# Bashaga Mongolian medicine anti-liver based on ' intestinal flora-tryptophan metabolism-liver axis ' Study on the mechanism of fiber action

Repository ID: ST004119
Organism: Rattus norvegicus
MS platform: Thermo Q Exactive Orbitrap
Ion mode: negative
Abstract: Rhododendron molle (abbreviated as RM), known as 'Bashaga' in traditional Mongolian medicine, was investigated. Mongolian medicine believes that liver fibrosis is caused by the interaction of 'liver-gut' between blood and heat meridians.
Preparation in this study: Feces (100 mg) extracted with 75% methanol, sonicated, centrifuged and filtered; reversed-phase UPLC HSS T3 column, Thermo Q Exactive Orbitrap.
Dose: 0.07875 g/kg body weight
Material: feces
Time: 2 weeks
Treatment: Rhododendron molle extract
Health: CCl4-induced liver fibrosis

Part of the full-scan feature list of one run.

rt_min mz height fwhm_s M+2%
6.97 199.8860 6.6e4 24 -
6.97 127.8690 6.1e4 20 -
6.97 431.3167 4.8e4 11 -
6.97 192.9280 4.7e4 17 -
6.97 549.3796 4.7e4 26 -
6.97 225.1491 4.5e4 15 -
6.97 257.2120 4.3e4 13 -
6.97 275.9060 4.1e4 15 -
6.97 176.8360 3.6e4 22 -
6.97 182.8958 3.5e4 17 -
7.01 493.3537 5.4e5 11 -
7.01 345.2104 3.4e5 9 -
7.01 517.3169 2.6e5 11 -
7.01 343.2490 2.1e5 11 -
7.01 323.2227 1.9e5 9 -
7.01 249.1494 1.8e5 9 -
7.01 487.3067 1.8e5 11 -
7.01 320.8862 1.5e5 50 -
7.01 604.1944 1.4e5 9 -
7.01 568.2185 1.3e5 9 -
7.01 125.8719 8.8e4 24 -
7.01 614.3303 8.7e4 9 -
7.01 235.9257 7.3e4 20 -
7.01 549.2891 6.9e4 9 -
7.01 443.2805 5.9e4 9 -
7.01 188.9323 4.5e4 28 -
7.01 525.3791 4.1e4 20 -
7.01 161.8488 3.9e4 11 -
7.01 176.0344 3.7e4 9 -
7.01 619.4202 3.6e4 22 -
7.01 116.9195 3.5e4 33 -
7.01 332.1737 3.2e4 26 -
7.01 563.3585 2.9e4 13 -
7.01 127.0137 2.9e4 33 -
7.04 473.3636 3.0e5 9 -
7.04 606.1919 1.5e5 9 -
7.04 359.2235 1.4e5 9 -
7.04 723.3797 1.1e5 22 -
7.04 149.9120 9.0e4 20 -
7.04 242.9432 6.8e4 20 -
